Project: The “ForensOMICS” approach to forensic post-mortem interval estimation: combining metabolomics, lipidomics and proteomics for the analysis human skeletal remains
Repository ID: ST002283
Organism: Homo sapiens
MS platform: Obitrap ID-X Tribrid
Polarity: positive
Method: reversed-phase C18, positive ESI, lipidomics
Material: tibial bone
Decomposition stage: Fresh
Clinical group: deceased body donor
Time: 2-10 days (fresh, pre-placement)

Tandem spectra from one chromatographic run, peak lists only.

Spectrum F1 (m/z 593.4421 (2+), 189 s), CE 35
[133.0857, 999] / [177.1121, 659] / [173.4644, 355] / [173.4548, 351] / [221.1383, 314] / [635.3856, 175] / [199.1252, 161] / [341.3415, 150] / [992.7429, 140] / [904.6899, 139] / [723.4398, 130] / [679.4090, 124] / [117.0907, 124] / [767.4688, 111] / [265.1645, 108] / [784.4871, 102] / [585.4278, 102] / [768.4682, 100] / [450.2732, 99] / [652.4089, 95] / [636.3849, 88] / [385.3690, 86] / [546.5598, 85] / [134.0889, 83] / [329.0725, 83] / [364.4022, 75] / [175.0966, 75] / [552.7792, 73]

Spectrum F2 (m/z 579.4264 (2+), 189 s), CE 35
[133.0857, 999] / [173.4571, 651] / [177.1121, 544] / [147.3576, 330] / [221.1380, 231] / [450.2760, 184] / [199.1249, 161] / [147.3483, 150] / [700.3286, 150] / [147.3675, 147] / [243.1508, 143] / [147.3381, 141] / [147.3776, 130] / [374.9691, 130] / [719.0316, 128] / [784.4871, 119] / [436.8918, 117] / [679.4171, 112] / [417.5045, 108] / [698.1539, 102] / [147.3039, 97] / [234.7294, 95] / [181.4766, 89] / [147.3293, 88] / [144.7341, 79] / [142.2763, 74] / [147.3112, 71] / [120.6615, 66]

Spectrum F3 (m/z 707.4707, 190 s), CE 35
[89.0601, 999] / [577.3740, 754] / [591.3896, 724] / [571.3635, 707] / [451.2342, 671] / [505.3543, 634] / [225.1116, 598] / [604.2722, 497] / [510.6716, 471] / [109.0238, 462] / [131.9276, 441] / [189.8313, 399]

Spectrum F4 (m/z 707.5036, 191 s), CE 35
[707.4971, 999] / [577.3729, 45] / [451.2306, 32] / [519.3669, 27] / [461.2527, 22] / [133.0861, 18] / [656.6173, 17] / [89.0598, 17] / [215.8880, 16] / [571.3580, 16] / [120.9295, 15] / [489.3598, 15] / [95.0860, 15] / [236.1105, 15] / [691.8377, 14] / [144.9997, 14] / [430.9342, 14]

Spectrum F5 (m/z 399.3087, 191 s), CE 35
[399.3090, 999] / [166.9238, 53] / [154.1017, 52] / [300.8344, 51] / [296.1347, 50]

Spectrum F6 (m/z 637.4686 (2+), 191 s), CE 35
[133.0858, 999] / [173.4567, 838] / [177.1121, 677] / [173.4658, 218] / [221.1383, 183] / [309.1913, 143] / [353.2178, 135] / [1080.7986, 135] / [784.4944, 128] / [117.0908, 123] / [1036.7672, 123] / [251.6644, 114] / [494.3018, 96] / [310.8112, 91] / [205.3636, 88] / [134.0892, 87] / [213.0401, 81] / [307.0169, 77] / [140.9594, 71] / [173.4805, 67] / [160.2383, 63] / [145.0427, 58] / [118.4035, 56] / [122.3767, 49]

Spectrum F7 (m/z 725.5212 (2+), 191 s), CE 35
[173.4611, 999] / [133.0857, 745] / [177.1119, 465] / [221.1387, 258] / [341.3420, 176] / [725.5176, 167] / [170.1175, 142] / [1168.8488, 115] / [309.1894, 104] / [453.2492, 100] / [1124.8214, 97] / [397.2442, 92] / [227.1278, 88] / [161.1169, 85] / [283.1757, 84] / [355.9162, 82] / [207.6385, 81] / [265.4954, 81] / [930.1725, 80] / [157.8249, 79] / [508.2152, 79] / [211.9247, 77] / [201.1304, 70] / [233.8838, 67] / [145.2238, 62] / [155.0984, 61] / [129.1308, 58] / [135.8350, 56]

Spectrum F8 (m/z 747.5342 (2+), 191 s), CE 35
[133.0858, 999] / [173.4635, 547] / [177.1122, 449] / [173.4541, 244] / [221.1382, 206] / [341.3415, 150] / [385.3699, 137] / [872.5453, 112] / [1222.4563, 101] / [1256.8975, 100] / [352.4274, 100] / [448.4262, 96] / [287.2939, 93] / [624.4911, 91] / [178.1151, 90] / [143.7389, 89] / [134.0891, 88] / [154.1833, 85] / [257.7071, 81] / [189.3916, 80] / [135.7356, 72] / [134.5773, 63]

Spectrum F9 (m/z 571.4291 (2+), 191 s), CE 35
[133.0858, 999] / [177.1120, 558] / [221.1383, 311] / [173.4570, 267] / [199.1252, 143] / [147.3551, 140] / [341.3418, 132] / [554.4337, 129] / [155.0992, 114] / [635.3845, 109] / [371.2293, 105] / [740.4626, 102] / [117.0908, 102] / [265.1646, 101] / [591.3574, 97] / [428.2632, 94] / [243.1522, 93] / [175.0964, 92] / [134.0892, 91] / [696.4382, 91] / [723.4393, 89] / [178.1154, 88] / [905.6992, 88] / [385.3683, 85] / [372.2306, 83] / [353.2169, 83] / [697.4347, 73] / [904.6829, 72]

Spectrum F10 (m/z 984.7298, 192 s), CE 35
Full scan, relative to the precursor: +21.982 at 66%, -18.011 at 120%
[984.7168, 999] / [688.4854, 97] / [107.0854, 78] / [594.6488, 75] / [484.3969, 70] / [769.0135, 66] / [554.5101, 64] / [758.6422, 62] / [163.8054, 61] / [371.8220, 59] / [253.8333, 57] / [158.1477, 53] / [149.1326, 48] / [126.8408, 46] / [121.1011, 39] / [106.0324, 38] / [113.9830, 35] / [105.9691, 33]

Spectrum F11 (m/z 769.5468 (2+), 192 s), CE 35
[133.0858, 999] / [173.4562, 566] / [177.1122, 533] / [221.1384, 300] / [173.4656, 210] / [341.3417, 203] / [769.5468, 182] / [385.3695, 142] / [571.1851, 123] / [761.5342, 108] / [492.3792, 104] / [1301.9391, 103] / [316.6937, 102] / [1234.9562, 100] / [161.1169, 98] / [550.9707, 94] / [617.8836, 89] / [374.1546, 89] / [739.1269, 88] / [255.3359, 83] / [217.3807, 82] / [199.6273, 81] / [164.8958, 78] / [140.5239, 75] / [131.0702, 73] / [136.6733, 67] / [133.4549, 65]

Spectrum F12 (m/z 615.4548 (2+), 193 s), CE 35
[173.4621, 999] / [133.0859, 638] / [177.1121, 322] / [440.8910, 132] / [809.4484, 129] / [517.9979, 127] / [384.7428, 114] / [259.9589, 108] / [199.3399, 106] / [168.5036, 105] / [275.0967, 105] / [366.3120, 105] / [221.1384, 103] / [213.3817, 101] / [175.0963, 94] / [155.5766, 93] / [183.9764, 91] / [156.6496, 89] / [150.1575, 86] / [140.9062, 82] / [132.9339, 80] / [117.0817, 75]

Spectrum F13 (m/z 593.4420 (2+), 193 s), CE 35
[173.4568, 999] / [133.0858, 545] / [177.1120, 350] / [173.4662, 286] / [373.4868, 114] / [464.1760, 104] / [1123.2723, 103] / [117.0907, 102] / [297.3131, 101] / [173.0209, 100] / [450.2763, 100] / [245.8587, 97] / [312.0140, 93] / [757.4642, 92] / [156.9552, 89] / [199.1795, 83] / [134.4037, 79]

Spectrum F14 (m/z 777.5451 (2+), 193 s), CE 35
[173.4642, 999] / [133.0858, 969] / [173.4547, 960] / [177.1124, 822] / [147.3628, 804] / [147.3517, 803] / [147.3716, 371] / [1248.7445, 369] / [286.1300, 346] / [439.7717, 341] / [147.3814, 339] / [1039.3215, 338] / [147.3423, 327] / [237.1585, 299] / [315.1984, 295] / [423.3763, 292] / [178.2868, 270] / [178.9470, 262] / [141.9764, 261] / [215.7706, 256] / [176.0280, 240] / [145.6456, 233] / [157.5512, 229] / [134.7085, 226] / [141.7249, 223] / [131.7513, 197]

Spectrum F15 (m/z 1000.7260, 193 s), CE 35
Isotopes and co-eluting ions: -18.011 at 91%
[1000.7122, 999] / [670.4727, 68] / [982.7134, 66] / [293.2119, 65] / [912.6241, 64] / [277.2160, 52] / [703.6259, 49] / [623.0206, 46] / [237.0304, 43] / [438.9850, 40] / [506.3217, 39] / [209.0075, 36] / [133.1010, 36] / [157.1573, 35] / [112.9977, 31] / [109.1006, 30] / [108.9260, 26] / [103.9496, 26] / [108.9799, 25] / [101.9971, 24]

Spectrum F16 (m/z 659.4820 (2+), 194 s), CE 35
[133.0857, 999] / [173.4571, 782] / [177.1122, 415] / [117.0908, 157] / [313.2738, 143] / [173.4662, 141] / [221.1384, 104] / [1124.8284, 101] / [265.1644, 99] / [131.0699, 94] / [423.2343, 86] / [391.7549, 85] / [465.7103, 84] / [784.4867, 83] / [166.5507, 81] / [507.4042, 79] / [318.1951, 75] / [156.2281, 72] / [198.6759, 72] / [271.3488, 70] / [184.4130, 69] / [182.4667, 65] / [160.2761, 62] / [154.0061, 61] / [183.0955, 60] / [177.2894, 60] / [150.4949, 58] / [141.5395, 49]

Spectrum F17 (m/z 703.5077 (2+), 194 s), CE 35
[173.4621, 999] / [133.0858, 714] / [177.1121, 355] / [173.4527, 177] / [554.6612, 105] / [1248.7322, 100] / [909.8388, 99] / [316.5356, 99] / [1066.6901, 97] / [660.3116, 95] / [730.2565, 94] / [263.1363, 90] / [713.4001, 88] / [221.1380, 87] / [366.8652, 85] / [194.7524, 83] / [345.9934, 83] / [314.3746, 81] / [342.9526, 78] / [148.7599, 76] / [191.4206, 75] / [131.0702, 74] / [179.5499, 74] / [172.2518, 69] / [127.3532, 55]

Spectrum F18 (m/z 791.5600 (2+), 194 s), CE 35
[173.4568, 999] / [133.0858, 749] / [791.5715, 345] / [177.1119, 301] / [173.4659, 218] / [311.0271, 154] / [1013.2582, 139] / [1092.7111, 134] / [386.5963, 125] / [446.3194, 121] / [184.0733, 118] / [582.3590, 115] / [309.4739, 109] / [349.3207, 104] / [433.2830, 104] / [196.3156, 103] / [212.3236, 102] / [218.7919, 98] / [186.2970, 95] / [206.8501, 94] / [208.0634, 92] / [162.5629, 89] / [186.3065, 88] / [133.5143, 80] / [138.0482, 76] / [135.5644, 74]

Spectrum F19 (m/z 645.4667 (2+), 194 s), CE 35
[645.4739, 999] / [173.4614, 842] / [133.0858, 689] / [177.1122, 439] / [147.3579, 352] / [147.3774, 179] / [147.3671, 174] / [1159.0916, 149] / [147.3476, 146] / [808.7249, 144] / [117.0909, 144] / [1184.9451, 140] / [313.3087, 133] / [199.7298, 126] / [1188.5468, 125] / [131.0705, 122] / [562.1108, 120] / [598.0818, 116] / [496.0989, 115] / [565.1838, 113] / [251.8418, 111] / [147.3273, 110] / [197.6427, 110] / [385.1413, 107] / [254.8797, 106] / [373.4644, 104] / [170.6547, 103] / [162.8004, 102]

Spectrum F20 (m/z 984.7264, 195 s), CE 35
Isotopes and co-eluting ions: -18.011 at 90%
[984.7162, 999] / [686.4676, 62] / [601.4445, 53] / [277.2167, 49] / [503.3733, 48] / [352.7951, 48] / [541.5231, 47] / [688.4800, 47] / [296.9390, 44] / [909.9653, 44] / [540.2935, 44] / [408.1430, 43] / [327.0727, 42] / [119.0853, 37] / [197.7899, 36] / [135.1165, 34] / [121.9493, 34] / [146.0760, 31]

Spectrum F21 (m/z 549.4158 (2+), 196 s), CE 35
[133.0858, 999] / [173.4552, 489] / [177.1122, 484] / [173.4648, 426] / [221.1385, 221] / [406.2483, 216] / [134.0890, 160] / [341.3412, 136] / [582.8215, 129] / [723.4400, 121] / [473.9620, 118] / [343.7920, 108] / [449.4533, 104] / [406.7528, 101] / [200.0347, 94] / [197.8720, 92] / [177.9194, 91] / [367.5489, 89] / [131.0700, 83] / [117.2478, 70] / [121.1296, 70] / [106.7890, 67] / [129.1984, 67] / [111.2910, 63]

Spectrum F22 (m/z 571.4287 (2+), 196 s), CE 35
[173.4619, 999] / [133.0858, 716] / [177.1121, 413] / [221.1389, 308] / [341.3418, 185] / [243.1525, 157] / [554.4341, 143] / [199.1257, 137] / [428.7636, 132] / [652.4148, 130] / [117.0910, 128] / [857.9384, 110] / [1115.6632, 106] / [679.4089, 105] / [504.6180, 101] / [545.5936, 96] / [635.3895, 95] / [367.4695, 95] / [377.8611, 94] / [311.1482, 91] / [311.1730, 91] / [482.0845, 88] / [164.9691, 85] / [203.5897, 85] / [287.8545, 83] / [241.0991, 82] / [204.7433, 79] / [211.9495, 77]

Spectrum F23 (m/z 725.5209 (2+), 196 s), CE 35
[173.4594, 999] / [133.0857, 675] / [177.1122, 354] / [221.1384, 272] / [725.5203, 160] / [385.3676, 135] / [1169.8645, 116] / [199.1252, 107] / [398.2537, 103] / [1213.8781, 99] / [680.5068, 98] / [828.5190, 95] / [341.3426, 94] / [229.6519, 87] / [1036.7712, 86] / [1374.4030, 84] / [250.2159, 80] / [630.5158, 80] / [265.1635, 80] / [851.1654, 79] / [959.5601, 78] / [463.7375, 78] / [136.4198, 76] / [645.5270, 73] / [151.0536, 68] / [248.5743, 64] / [200.7588, 63] / [220.5308, 62]

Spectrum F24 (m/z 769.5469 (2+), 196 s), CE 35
[133.0858, 999] / [173.4588, 686] / [177.1121, 503] / [147.3510, 261] / [221.1386, 195] / [147.3620, 192] / [199.1252, 172] / [761.5367, 136] / [1514.7467, 132] / [769.5461, 132] / [1169.8650, 129] / [1248.7723, 122] / [341.3433, 121] / [147.3717, 112] / [1002.7597, 111] / [635.3887, 110] / [309.1908, 109] / [353.2161, 108] / [385.3723, 102] / [905.6962, 98] / [234.3362, 98] / [761.8609, 97] / [175.0966, 96] / [308.1724, 96] / [821.3006, 95] / [265.1649, 95] / [193.2090, 90] / [147.3422, 89]

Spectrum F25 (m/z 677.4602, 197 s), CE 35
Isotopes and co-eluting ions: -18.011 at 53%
[677.4574, 999] / [95.0852, 34] / [227.1272, 34] / [505.3478, 33] / [314.2761, 25] / [313.2728, 25] / [519.3648, 25] / [652.5403, 23] / [438.8664, 23] / [228.1303, 22] / [489.3547, 22] / [521.8870, 21] / [376.1680, 21] / [243.9256, 20] / [416.9137, 20] / [160.8572, 20]

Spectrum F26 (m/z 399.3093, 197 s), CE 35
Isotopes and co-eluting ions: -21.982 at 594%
[399.3089, 999] / [265.2726, 58] / [173.0966, 55] / [129.0544, 50] / [191.1074, 48] / [381.3174, 48] / [175.1111, 44] / [71.0854, 42] / [296.2941, 38] / [244.1998, 36] / [228.2145, 35] / [300.8364, 35] / [171.0589, 32] / [147.0650, 31] / [133.8788, 31]

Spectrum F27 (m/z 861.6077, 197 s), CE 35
[861.6108, 999] / [133.0858, 147] / [844.6375, 80] / [511.7358, 55] / [217.1126, 54] / [177.1121, 54] / [264.9135, 53] / [516.7914, 51] / [419.3092, 50] / [244.0505, 47] / [531.4857, 47] / [121.8357, 38] / [115.0625, 32] / [110.1024, 28]

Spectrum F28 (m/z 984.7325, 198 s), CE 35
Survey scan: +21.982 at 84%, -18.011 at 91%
[537.4198, 999] / [121.1012, 909] / [686.4671, 864] / [361.2375, 779] / [430.9008, 759] / [135.1168, 734] / [465.3604, 696] / [246.2487, 695] / [285.2690, 683]

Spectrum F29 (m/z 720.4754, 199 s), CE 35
[720.4847, 999] / [184.0748, 367] / [89.0603, 318] / [133.0866, 198] / [87.0445, 138] / [177.1129, 126] / [89.0575, 112] / [192.0489, 109] / [310.7707, 108] / [218.2683, 96] / [275.8846, 92]

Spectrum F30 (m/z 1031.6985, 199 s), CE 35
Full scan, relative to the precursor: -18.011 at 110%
[1031.7009, 999] / [943.6044, 134] / [1025.6255, 92] / [285.1378, 84] / [673.1783, 84] / [213.2720, 83] / [175.9580, 80] / [251.8089, 77] / [190.8689, 68] / [135.0606, 56] / [114.8953, 54] / [103.9018, 47]

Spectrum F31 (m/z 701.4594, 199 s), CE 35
[701.4666, 999] / [89.0601, 268] / [133.0866, 189] / [227.1292, 157] / [666.4681, 147] / [684.5375, 130] / [177.1133, 125] / [340.2959, 108] / [339.2914, 102] / [576.5057, 102] / [97.1021, 92] / [236.9318, 85] / [242.8205, 83] / [525.6198, 81] / [510.3936, 79]

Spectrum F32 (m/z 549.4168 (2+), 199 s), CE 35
[133.0858, 999] / [177.1121, 443] / [173.4637, 424] / [147.3550, 254] / [173.4541, 221] / [147.3644, 191] / [199.1248, 186] / [406.2485, 178] / [221.1380, 173] / [591.3599, 124] / [147.3748, 115] / [341.3409, 113] / [816.4113, 113] / [393.5089, 102] / [406.7493, 100] / [930.7863, 99] / [233.3720, 98] / [354.3911, 95] / [392.2380, 95] / [333.3158, 93] / [147.3445, 89] / [147.3351, 87] / [353.9457, 86] / [201.6594, 85] / [334.2231, 85] / [167.3474, 83] / [389.3667, 81] / [124.4603, 76]

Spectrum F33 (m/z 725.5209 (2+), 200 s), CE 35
[133.0858, 999] / [177.1121, 500] / [221.1385, 347] / [173.4553, 308] / [173.4650, 261] / [341.3423, 204] / [385.3687, 138] / [309.1916, 128] / [493.3879, 114] / [398.2550, 102] / [784.4846, 94] / [131.0704, 91] / [175.0963, 90] / [1349.6165, 87] / [1124.8108, 83] / [225.1523, 76] / [199.1252, 74] / [1125.2277, 74] / [229.6527, 73] / [1297.3632, 72] / [340.8525, 69] / [274.3412, 69] / [154.6483, 64] / [725.5202, 64] / [240.2179, 62] / [415.5102, 62] / [170.1176, 60] / [655.8884, 59]

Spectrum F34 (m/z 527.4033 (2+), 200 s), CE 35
[133.0858, 999] / [177.1122, 451] / [384.2364, 275] / [173.4562, 255] / [221.1383, 225] / [199.1252, 184] / [147.3595, 173] / [591.3582, 139] / [547.3326, 129] / [173.4653, 122] / [147.3501, 108] / [503.3069, 103] / [679.4139, 97] / [510.4117, 94] / [652.4138, 91] / [147.3698, 90] / [327.2019, 89] / [117.0910, 84] / [102.0675, 84] / [384.7377, 84] / [635.3923, 82] / [283.1757, 81] / [265.1633, 79] / [860.6701, 76] / [564.3589, 75] / [297.3170, 71] / [493.3907, 68] / [341.3419, 67]

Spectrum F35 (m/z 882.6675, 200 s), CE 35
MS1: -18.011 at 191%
[109.1010, 999] / [227.1279, 970] / [95.0855, 804] / [293.2109, 743] / [879.6945, 695] / [377.2765, 664] / [107.0854, 658] / [105.0699, 653] / [229.1450, 636] / [365.2294, 636] / [877.3453, 635] / [356.8485, 633] / [380.8155, 625] / [170.1175, 615] / [277.2157, 605] / [135.1171, 602] / [133.1009, 588] / [233.8142, 581] / [260.1220, 579] / [97.1010, 542] / [185.9986, 529] / [172.1299, 481] / [93.0698, 469] / [131.8976, 462] / [115.0410, 453] / [155.1062, 445] / [144.9518, 437] / [118.0177, 374]

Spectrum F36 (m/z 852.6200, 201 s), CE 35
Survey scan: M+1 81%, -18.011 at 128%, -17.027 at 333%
[109.1010, 999] / [107.0854, 931] / [509.3844, 869] / [277.2164, 802] / [509.3458, 794] / [293.2103, 792] / [275.2006, 790] / [95.0855, 765] / [771.5930, 726] / [125.0960, 693] / [615.5031, 659] / [709.3193, 610] / [119.0853, 604] / [261.2202, 576] / [121.1015, 572] / [507.3696, 572] / [227.1283, 565] / [497.8971, 559] / [97.1012, 555] / [523.3630, 529] / [135.1167, 500] / [161.1326, 494] / [261.8012, 486] / [93.0697, 343] / [115.0950, 341] / [106.0742, 309] / [99.0803, 266]

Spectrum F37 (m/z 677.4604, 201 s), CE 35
[677.4591, 999] / [314.2763, 72] / [421.2208, 60] / [497.4720, 43] / [222.1482, 42] / [461.0740, 42] / [325.9181, 41] / [307.8171, 40] / [428.8814, 40] / [586.3024, 40] / [220.8919, 39] / [108.0388, 39] / [95.0855, 38] / [362.9182, 37] / [343.8003, 35]

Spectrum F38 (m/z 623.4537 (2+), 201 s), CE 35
[133.0858, 999] / [173.4640, 668] / [177.1121, 576] / [173.4545, 475] / [221.1385, 438] / [623.4536, 193] / [313.3108, 178] / [964.7102, 142] / [357.3367, 135] / [199.1253, 129] / [117.0910, 122] / [1009.7484, 121] / [872.5373, 113] / [855.5143, 111] / [309.4098, 100] / [239.1477, 98] / [441.2696, 97] / [254.5907, 94] / [310.8163, 90] / [186.4034, 78] / [144.8069, 72] / [139.5211, 65] / [138.7081, 64] / [131.0706, 62] / [121.9556, 61] / [120.2804, 61] / [134.6092, 59] / [115.1818, 54]

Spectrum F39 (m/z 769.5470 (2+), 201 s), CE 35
[133.0858, 999] / [173.4622, 966] / [147.3616, 434] / [177.1121, 420] / [147.3517, 271] / [147.3811, 208] / [207.6386, 190] / [221.1380, 172] / [147.3423, 171] / [341.3419, 169] / [427.0467, 161] / [1241.8595, 160] / [660.1746, 159] / [193.5835, 159] / [625.6241, 152] / [490.2089, 151] / [343.9820, 150] / [344.7800, 143] / [298.1096, 142] / [384.7116, 142] / [194.0959, 141] / [258.1985, 140] / [216.7960, 139] / [180.7595, 134] / [147.3730, 128] / [203.9200, 124] / [148.3546, 119] / [147.3326, 119]

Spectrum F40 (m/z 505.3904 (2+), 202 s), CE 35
[133.0858, 999] / [177.1121, 440] / [173.4569, 356] / [221.1386, 227] / [362.2225, 202] / [547.3334, 159] / [199.1252, 138] / [503.3085, 130] / [591.3600, 128] / [635.3849, 108] / [362.7246, 96] / [102.0675, 94] / [155.0988, 81] / [265.1639, 81] / [459.2806, 78] / [173.4659, 73] / [564.3586, 71] / [608.3862, 69] / [341.3429, 66] / [117.0910, 66] / [415.2533, 64] / [496.8766, 59] / [175.0965, 58] / [652.4073, 55] / [195.1217, 53] / [229.6513, 52] / [161.1168, 48] / [309.1927, 48]

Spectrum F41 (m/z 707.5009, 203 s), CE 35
[707.4990, 999] / [619.4206, 74] / [89.0600, 42] / [520.3716, 41] / [362.9210, 31] / [301.2231, 29] / [475.7491, 28] / [173.1387, 28] / [121.0927, 26] / [168.1217, 25] / [136.1705, 23] / [153.1927, 23] / [86.0556, 23]

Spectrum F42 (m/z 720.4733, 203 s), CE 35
[720.4819, 999] / [89.0602, 245] / [133.0868, 213] / [184.0741, 146] / [227.1293, 135] / [87.0444, 90] / [121.1021, 89] / [180.0830, 83] / [128.1361, 69] / [221.0668, 68] / [88.8882, 65]

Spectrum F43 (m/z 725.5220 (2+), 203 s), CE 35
[133.0858, 999] / [177.1121, 414] / [221.1384, 319] / [173.4565, 259] / [341.3416, 151] / [385.3694, 138] / [199.1252, 101] / [1125.8259, 96] / [1080.7947, 87] / [173.4656, 84] / [1048.6462, 83] / [1169.8539, 82] / [265.1645, 81] / [353.2184, 80] / [309.1900, 79] / [717.5110, 78] / [239.1490, 76] / [1124.8264, 73] / [161.1171, 73] / [131.0701, 72] / [725.5278, 72] / [1213.8759, 69] / [717.0104, 68] / [283.1754, 66] / [398.2533, 66] / [1168.8528, 65] / [1256.8990, 64] / [960.5926, 63]

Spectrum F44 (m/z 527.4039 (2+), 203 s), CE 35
[133.0858, 999] / [177.1121, 525] / [173.4640, 410] / [221.1384, 293] / [493.3900, 289] / [173.4544, 287] / [339.2899, 244] / [199.1254, 234] / [229.1434, 231] / [384.2366, 210] / [547.3327, 157] / [510.4079, 146] / [591.3596, 129] / [679.4131, 106] / [328.2049, 96] / [243.1512, 90] / [327.2012, 89] / [309.1913, 87] / [341.3422, 86] / [696.4363, 85] / [117.0909, 80] / [102.0675, 80] / [265.1644, 79] / [503.3067, 78] / [459.2820, 68] / [860.6681, 66] / [353.2174, 63] / [564.3574, 59]

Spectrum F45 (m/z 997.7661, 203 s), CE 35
[909.6052, 999] / [110.8584, 513] / [133.0855, 440] / [110.8536, 366] / [177.1123, 340] / [979.6828, 273] / [650.8268, 244] / [685.4622, 244] / [290.1631, 241] / [589.1765, 240] / [905.3846, 238] / [349.1986, 236] / [625.9204, 227] / [443.2452, 220] / [624.7271, 212] / [481.0521, 206] / [169.9544, 202] / [443.3962, 191] / [156.9309, 181] / [107.0856, 170]

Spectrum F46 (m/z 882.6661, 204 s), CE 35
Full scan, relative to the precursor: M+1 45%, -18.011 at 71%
[95.0856, 999] / [493.3897, 857] / [227.1276, 833] / [275.2016, 810] / [121.1012, 807] / [109.1011, 796] / [293.2113, 743] / [133.0858, 693] / [107.0855, 684] / [498.0944, 611] / [133.1017, 588] / [294.3083, 547] / [93.0698, 518] / [235.2164, 502] / [158.1712, 486] / [179.8048, 472] / [120.0957, 440] / [162.8280, 434] / [106.9136, 379]

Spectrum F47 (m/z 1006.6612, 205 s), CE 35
[219.1746, 999] / [653.2607, 827] / [487.1969, 685] / [163.1115, 684] / [709.3247, 489] / [277.2154, 478] / [321.1332, 469] / [377.1973, 425] / [471.2389, 396] / [613.4847, 391] / [415.1752, 376] / [691.3122, 320] / [629.4785, 315] / [747.3713, 300] / [293.2103, 289] / [627.4584, 278] / [107.0492, 276] / [240.1277, 267] / [259.1709, 250] / [161.0504, 182] / [100.9777, 158] / [108.1418, 152] / [105.9302, 145] / [99.8565, 129]

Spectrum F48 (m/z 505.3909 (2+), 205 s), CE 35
[133.0858, 999] / [177.1120, 468] / [173.4620, 374] / [221.1384, 220] / [362.2229, 165] / [547.3323, 121] / [591.3588, 99] / [608.3856, 95] / [652.4127, 94] / [199.1253, 93] / [102.0676, 87] / [341.3423, 83] / [503.3082, 82] / [155.0995, 75] / [459.2822, 70] / [816.6456, 69] / [362.7254, 63] / [243.1516, 62] / [265.1646, 59] / [124.0806, 56] / [117.0908, 55] / [635.3843, 53] / [564.3604, 51] / [111.1168, 51] / [131.0703, 50] / [178.1151, 44] / [798.6722, 43] / [309.1903, 42]

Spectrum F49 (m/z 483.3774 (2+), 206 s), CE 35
[133.0858, 999] / [173.4633, 492] / [177.1121, 478] / [340.2100, 300] / [466.3828, 264] / [283.1748, 246] / [221.1384, 236] / [173.4535, 191] / [459.2802, 176] / [199.1253, 167] / [591.3590, 160] / [503.3071, 144] / [547.3312, 139] / [284.1791, 104] / [134.0891, 90] / [117.0908, 86] / [340.7118, 77] / [415.2552, 73] / [608.3853, 73] / [353.2169, 64] / [155.0990, 57] / [679.4125, 54] / [341.3417, 54] / [327.2017, 52] / [97.1011, 52] / [243.1516, 51] / [564.3579, 50] / [175.0970, 48]

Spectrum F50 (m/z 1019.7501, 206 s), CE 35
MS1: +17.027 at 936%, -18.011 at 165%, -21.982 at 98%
[133.0858, 999] / [718.7609, 924] / [698.2527, 797] / [622.5313, 789] / [705.4891, 731] / [359.3660, 727] / [502.9214, 708] / [197.7967, 706] / [216.1082, 672] / [487.2972, 667] / [784.2158, 660] / [231.7723, 638] / [217.9140, 629] / [158.7975, 580] / [223.7391, 550] / [111.9555, 446]

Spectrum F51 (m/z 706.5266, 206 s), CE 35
[519.3698, 999] / [89.0602, 908] / [339.2920, 828] / [276.1250, 654] / [672.5930, 564] / [343.7477, 511] / [150.8577, 495] / [271.1817, 434] / [132.9251, 432] / [272.3385, 401]
